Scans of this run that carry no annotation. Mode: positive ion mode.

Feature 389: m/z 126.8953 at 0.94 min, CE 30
(50.042 0.13); (57.660 0.15); (99.300 0.17); (100.466 0.15); (126.895 1.00).

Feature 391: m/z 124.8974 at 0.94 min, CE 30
(80.922 0.14); (106.982 0.16); (109.020 0.15); (124.897 1.00).

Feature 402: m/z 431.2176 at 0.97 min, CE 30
(73.010 0.54); (95.876 0.66); (105.070 1.00); (109.025 0.58); (309.808 0.67); (310.936 0.52).

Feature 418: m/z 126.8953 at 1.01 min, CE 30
(50.611 0.10); (50.867 0.12); (98.962 0.12); (126.896 1.00).

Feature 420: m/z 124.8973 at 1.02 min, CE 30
(124.897 0.88); (125.060 0.18); (125.072 0.12); (125.107 1.00).

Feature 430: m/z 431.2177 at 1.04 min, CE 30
(50.363 0.38); (50.770 0.36); (65.423 0.38); (107.967 0.69); (167.306 0.37); (198.029 0.45); (208.613 1.00); (208.634 0.68).

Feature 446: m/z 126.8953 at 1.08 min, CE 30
(126.895 1.00); (127.074 0.19).

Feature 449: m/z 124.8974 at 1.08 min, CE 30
(53.735 0.13); (68.387 0.16); (75.192 0.15); (108.391 0.15); (124.897 1.00).

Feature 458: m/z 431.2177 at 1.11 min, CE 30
(78.083 0.37); (81.071 0.36); (208.607 0.51); (208.627 1.00).

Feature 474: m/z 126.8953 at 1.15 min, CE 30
(63.095 0.12); (67.881 0.17); (69.051 0.14); (113.868 0.16); (126.895 1.00).

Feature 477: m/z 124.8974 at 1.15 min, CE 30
(69.045 0.13); (122.934 0.10); (124.897 1.00).

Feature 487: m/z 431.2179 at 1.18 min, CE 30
(59.373 0.42); (60.440 0.44); (76.161 0.40); (79.453 0.53); (81.239 0.39); (107.967 0.62); (208.632 1.00); (238.627 0.47); (247.696 0.50).

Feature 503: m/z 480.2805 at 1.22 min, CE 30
(57.034 0.02); (73.047 0.17); (91.058 0.08); (97.065 0.04); (149.045 0.11); (167.055 0.16); (207.032 0.06); (209.011 0.02); (223.064 1.00); (225.018 0.02); (225.043 0.62); (227.022 0.04); (267.000 0.02); (281.051 0.34); (283.029 0.06); (285.010 0.14); (297.044 0.02); (297.083 0.44); (299.023 0.03); (299.062 0.98); (315.023 0.04); (350.217 0.02); (355.070 0.32); (359.028 0.04); (371.102 0.16); (429.089 0.05); (445.119 0.02); (480.278 0.04).

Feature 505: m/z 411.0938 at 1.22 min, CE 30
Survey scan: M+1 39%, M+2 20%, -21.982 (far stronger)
(70.912 0.01); (123.080 0.01); (141.957 0.01); (212.157 0.02); (411.094 1.00).

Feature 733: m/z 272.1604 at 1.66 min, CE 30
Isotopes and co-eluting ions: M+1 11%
(57.070 0.39); (58.065 1.00); (69.087 0.39); (107.106 0.41); (161.842 0.42); (208.247 0.98); (226.107 0.64); (253.830 0.42).

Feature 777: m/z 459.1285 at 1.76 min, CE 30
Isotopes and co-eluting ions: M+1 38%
(255.065 1.00).

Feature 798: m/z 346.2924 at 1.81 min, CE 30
(57.034 0.01); (57.070 0.02); (62.094 0.06); (71.086 0.01); (84.081 0.02); (85.029 1.00); (95.086 0.02); (146.114 0.02); (147.121 0.01); (183.175 0.03); (285.206 0.07); (346.292 0.54).

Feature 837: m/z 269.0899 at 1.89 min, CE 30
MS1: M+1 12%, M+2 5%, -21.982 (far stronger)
(211.108 0.02); (269.090 1.00).

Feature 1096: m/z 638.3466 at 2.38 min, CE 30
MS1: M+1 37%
(121.040 0.06); (139.050 1.00); (464.283 0.12); (482.290 0.01).

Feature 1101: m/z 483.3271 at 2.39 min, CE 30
(81.070 0.04); (95.086 0.04); (107.086 0.04); (109.101 0.03); (119.086 0.02); (121.101 0.04); (126.022 0.25); (133.102 0.02); (135.117 0.04); (136.120 0.03); (147.117 0.04); (149.133 0.04); (161.132 0.04); (162.136 0.03); (175.148 0.03); (176.152 0.03); (201.164 0.04); (202.167 0.05); (208.064 0.07); (209.067 0.03); (215.180 0.03); (216.183 0.05); (322.262 0.08); (339.269 0.02); (340.272 0.18); (342.309 0.13); (383.209 0.02); (465.286 1.00).

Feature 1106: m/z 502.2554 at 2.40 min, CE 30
(81.070 0.03); (95.086 0.02); (107.086 0.03); (109.101 0.02); (121.102 0.03); (126.022 0.09); (128.018 0.10); (133.101 0.02); (135.117 0.03); (147.117 0.03); (151.075 0.12); (152.079 0.06); (153.081 0.02); (161.133 0.03); (191.107 0.04); (192.110 0.03); (201.164 0.04); (210.059 0.03); (215.180 0.04); (289.180 0.08); (290.183 0.06); (291.186 0.10); (309.197 0.03); (321.259 0.04); (339.268 0.08); (341.275 0.05); (464.283 0.05); (466.285 1.00).

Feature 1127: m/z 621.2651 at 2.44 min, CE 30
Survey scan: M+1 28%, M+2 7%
(95.061 0.01); (121.040 0.07); (139.050 1.00).

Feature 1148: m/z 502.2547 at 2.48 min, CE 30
(81.070 0.03); (95.086 0.03); (126.022 0.10); (128.018 0.12); (135.117 0.04); (141.019 0.04); (151.076 0.29); (152.079 0.14); (153.081 0.08); (161.133 0.04); (175.076 0.03); (191.107 0.08); (192.110 0.06); (193.112 0.04); (201.164 0.06); (215.180 0.05); (289.180 0.18); (290.183 0.15); (291.186 0.27); (307.190 0.06); (308.195 0.05); (309.197 0.09); (321.258 0.05); (339.269 0.09); (341.276 0.05); (377.284 0.03); (464.282 0.04); (466.285 1.00).

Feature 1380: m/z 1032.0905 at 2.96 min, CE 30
(108.011 0.02); (126.022 0.46); (133.101 0.02); (145.101 0.02); (147.117 0.03); (159.117 0.05); (161.133 0.05); (173.133 0.02); (175.112 0.02); (175.148 0.02); (185.132 0.02); (199.148 0.03); (208.064 0.04); (209.133 0.02); (213.164 0.02); (309.257 0.02); (319.242 0.06); (337.252 0.13); (338.256 0.02); (355.263 0.08); (356.267 0.01); (450.267 0.02); (462.267 0.39); (463.271 0.09); (480.278 1.00); (481.281 0.23); (498.288 0.13); (499.291 0.03).

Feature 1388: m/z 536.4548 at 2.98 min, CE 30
(95.086 0.02); (105.070 0.02); (126.022 0.19); (127.026 0.03); (128.018 0.41); (129.021 0.04); (147.117 0.02); (159.117 0.05); (160.121 0.04); (161.133 0.05); (162.136 0.04); (174.137 0.03); (199.147 0.02); (200.152 0.03); (210.061 0.02); (240.184 0.02); (320.247 0.07); (338.256 0.17); (340.261 0.03); (356.266 0.11); (411.253 0.02); (453.270 0.03); (463.270 0.05); (465.270 0.48); (481.281 0.06); (482.279 0.02); (483.280 1.00); (501.292 0.10).

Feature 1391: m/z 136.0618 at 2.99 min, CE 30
(119.035 0.04); (136.062 1.00).

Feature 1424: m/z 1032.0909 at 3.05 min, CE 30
(108.011 0.02); (126.022 0.40); (133.101 0.01); (145.101 0.01); (147.117 0.02); (159.117 0.05); (161.132 0.04); (173.133 0.02); (175.148 0.02); (185.132 0.01); (199.148 0.02); (208.064 0.03); (209.132 0.01); (213.164 0.02); (227.180 0.01); (309.258 0.01); (319.242 0.05); (337.252 0.12); (338.256 0.02); (355.263 0.07); (356.267 0.01); (450.268 0.02); (462.267 0.39); (463.271 0.08); (480.278 1.00); (481.281 0.20); (498.288 0.13); (499.290 0.02).

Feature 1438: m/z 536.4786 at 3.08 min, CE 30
(95.086 0.03); (107.086 0.02); (119.085 0.02); (126.022 0.17); (127.025 0.04); (128.018 0.41); (129.021 0.02); (147.117 0.03); (159.117 0.04); (160.120 0.04); (161.133 0.03); (162.136 0.03); (200.152 0.02); (214.167 0.02); (310.262 0.02); (320.246 0.07); (338.256 0.16); (339.261 0.02); (340.262 0.03); (356.268 0.10); (358.273 0.03); (411.252 0.02); (453.268 0.04); (463.268 0.04); (465.270 0.47); (481.281 0.06); (483.281 1.00); (501.295 0.10).

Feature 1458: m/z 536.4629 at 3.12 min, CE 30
(95.086 0.02); (110.007 0.02); (126.022 0.19); (127.025 0.02); (128.018 0.43); (129.021 0.03); (147.117 0.02); (148.121 0.03); (159.118 0.05); (160.121 0.04); (161.134 0.02); (162.136 0.04); (173.133 0.02); (176.152 0.02); (214.167 0.02); (320.246 0.08); (337.255 0.02); (338.256 0.17); (340.263 0.05); (356.266 0.09); (358.274 0.03); (453.269 0.03); (463.270 0.04); (465.269 0.46); (481.280 0.07); (482.277 0.03); (483.281 1.00); (501.293 0.07).

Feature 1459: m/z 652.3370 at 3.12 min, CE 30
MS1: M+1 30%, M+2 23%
(137.046 1.00); (462.268 0.01); (480.277 0.02).

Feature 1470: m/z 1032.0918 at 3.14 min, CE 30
(95.086 0.01); (108.011 0.02); (126.022 0.38); (133.101 0.01); (145.101 0.01); (147.117 0.02); (159.117 0.04); (161.133 0.04); (173.133 0.02); (175.148 0.02); (185.133 0.01); (199.148 0.02); (208.064 0.03); (209.132 0.01); (213.164 0.02); (223.148 0.01); (309.258 0.02); (319.242 0.05); (337.253 0.12); (338.257 0.02); (355.263 0.07); (450.267 0.02); (462.267 0.38); (463.271 0.07); (480.278 1.00); (481.281 0.21); (498.288 0.13); (499.291 0.03).

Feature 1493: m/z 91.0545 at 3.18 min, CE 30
(58.827 0.08); (63.609 0.07); (65.039 0.16); (69.596 0.07); (69.849 0.07); (91.055 1.00).

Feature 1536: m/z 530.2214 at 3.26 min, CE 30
(52.918 0.03); (107.085 0.03); (126.022 0.32); (140.038 0.13); (145.101 0.06); (159.118 0.04); (199.149 0.04); (209.133 0.24); (210.136 0.29); (213.163 0.06); (222.079 0.08); (223.148 0.04); (227.143 0.04); (227.179 0.05); (228.147 0.03); (241.159 0.05); (316.215 0.05); (334.225 0.18); (337.252 0.05); (351.271 0.13); (352.235 0.21); (370.247 0.03); (459.241 0.06); (476.284 1.00); (477.250 0.61); (494.297 0.11); (495.261 0.30); (513.273 0.12).

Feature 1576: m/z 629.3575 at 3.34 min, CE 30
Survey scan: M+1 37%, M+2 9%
(114.066 1.00).

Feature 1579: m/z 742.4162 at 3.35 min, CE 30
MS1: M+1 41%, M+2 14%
(114.066 1.00); (227.125 0.21).

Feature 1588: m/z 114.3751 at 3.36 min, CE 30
(72.045 0.18); (86.072 1.00); (87.075 0.06).

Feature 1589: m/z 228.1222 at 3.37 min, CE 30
(95.086 0.02); (109.101 0.01); (114.066 1.00); (115.063 0.10); (115.070 0.73).

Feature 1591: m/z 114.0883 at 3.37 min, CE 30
(72.044 0.18); (86.028 0.05); (86.072 1.00).

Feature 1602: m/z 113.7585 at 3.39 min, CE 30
(72.044 0.21); (86.072 1.00); (100.947 0.06).

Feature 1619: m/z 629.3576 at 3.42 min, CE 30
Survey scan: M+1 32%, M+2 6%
(114.066 1.00).

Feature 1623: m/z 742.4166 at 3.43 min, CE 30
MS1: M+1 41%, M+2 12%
(114.066 1.00); (227.125 0.15); (629.359 0.04).

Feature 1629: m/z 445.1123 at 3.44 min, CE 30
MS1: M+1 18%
(86.097 0.02); (254.057 0.01); (269.081 1.00); (445.113 0.03).

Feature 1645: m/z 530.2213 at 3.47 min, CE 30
(86.097 0.09); (120.089 0.04); (126.022 0.18); (182.967 0.03); (187.145 0.12); (208.065 0.04); (208.138 0.08); (208.159 0.07); (209.133 0.27); (210.136 0.39); (215.140 0.10); (228.145 0.04); (291.133 0.04); (303.316 0.06); (316.217 0.04); (328.223 0.05); (333.221 0.05); (334.226 0.24); (351.234 0.07); (352.235 0.34); (370.247 0.05); (399.259 0.04); (459.238 0.10); (476.241 0.06); (477.251 1.00); (494.256 0.09); (495.261 0.53); (513.271 0.31).

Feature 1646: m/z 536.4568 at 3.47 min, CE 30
(126.022 0.07); (128.017 0.12); (159.117 0.02); (160.120 0.02); (199.148 0.02); (200.152 0.03); (209.132 0.03); (210.059 0.04); (210.136 0.05); (213.164 0.02); (214.167 0.04); (226.167 0.02); (227.143 0.03); (228.147 0.06); (228.183 0.03); (320.245 0.12); (322.254 0.02); (337.252 0.03); (338.256 0.24); (339.260 0.02); (340.261 0.04); (463.270 0.09); (464.269 0.03); (465.270 1.00); (481.281 0.03); (483.280 0.39); (501.291 0.15); (519.303 0.02).

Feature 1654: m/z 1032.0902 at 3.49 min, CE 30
(126.022 0.16); (145.101 0.01); (159.117 0.03); (185.133 0.02); (199.148 0.04); (208.064 0.07); (209.133 0.07); (211.148 0.02); (213.164 0.04); (223.148 0.01); (225.164 0.02); (227.143 0.09); (227.180 0.04); (229.159 0.02); (241.195 0.02); (295.243 0.02); (309.258 0.01); (319.242 0.13); (320.245 0.02); (337.252 0.25); (338.256 0.05); (462.267 1.00); (463.270 0.18); (480.278 0.46); (481.281 0.09); (498.288 0.21); (499.292 0.04); (516.299 0.04).

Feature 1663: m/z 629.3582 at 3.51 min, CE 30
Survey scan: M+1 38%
(114.066 1.00).

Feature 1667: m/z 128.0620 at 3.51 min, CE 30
(82.066 0.10); (110.007 0.05); (128.062 1.00).

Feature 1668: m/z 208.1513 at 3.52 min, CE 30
(55.055 0.22); (83.050 0.02); (108.012 0.03); (126.022 1.00); (193.102 0.03).

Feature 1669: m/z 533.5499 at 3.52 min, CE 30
(81.071 0.01); (107.086 0.02); (126.022 0.15); (159.117 0.03); (161.133 0.01); (183.117 0.01); (185.133 0.02); (199.149 0.05); (208.064 0.07); (209.133 0.08); (211.148 0.02); (213.164 0.05); (225.164 0.02); (227.143 0.08); (227.180 0.04); (229.159 0.01); (241.159 0.01); (241.195 0.02); (243.174 0.01); (248.095 0.01); (295.243 0.02); (319.242 0.13); (337.253 0.26); (462.267 1.00); (463.269 0.04); (480.278 0.38); (498.289 0.15); (516.302 0.03).

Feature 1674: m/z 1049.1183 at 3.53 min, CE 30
(126.022 0.17); (159.117 0.03); (185.133 0.02); (199.148 0.04); (208.064 0.08); (209.133 0.09); (211.148 0.02); (213.164 0.05); (225.164 0.02); (227.143 0.10); (227.180 0.04); (241.195 0.03); (295.243 0.02); (319.242 0.19); (320.246 0.03); (337.253 0.37); (338.256 0.06); (462.267 1.00); (463.271 0.18); (480.278 0.57); (481.281 0.10); (498.289 0.50); (499.292 0.10); (516.299 0.22); (517.302 0.04); (533.327 0.02); (1031.591 0.07); (1032.592 0.04).

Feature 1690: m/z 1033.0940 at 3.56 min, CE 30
(126.022 0.24); (159.117 0.04); (185.133 0.03); (199.148 0.07); (208.064 0.11); (209.133 0.11); (210.136 0.05); (211.148 0.03); (213.164 0.07); (227.143 0.12); (227.180 0.06); (228.147 0.05); (241.195 0.04); (319.242 0.15); (320.246 0.11); (337.252 0.30); (338.256 0.21); (462.267 1.00); (463.270 0.96); (464.269 0.14); (480.278 0.43); (481.281 0.41); (482.279 0.07); (498.289 0.22); (499.292 0.21); (500.289 0.03); (516.299 0.04); (517.303 0.03).

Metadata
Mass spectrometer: Thermo Q Exactive HF hybrid Orbitrap
Study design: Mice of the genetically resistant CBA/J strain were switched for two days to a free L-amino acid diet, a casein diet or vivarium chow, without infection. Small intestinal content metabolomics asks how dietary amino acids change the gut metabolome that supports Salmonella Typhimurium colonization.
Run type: pooled QC
Sample: chromatography: HILIC; XBridge BEH Amide (100 x 2.1mm,2.5um); material: Feces
Dataset: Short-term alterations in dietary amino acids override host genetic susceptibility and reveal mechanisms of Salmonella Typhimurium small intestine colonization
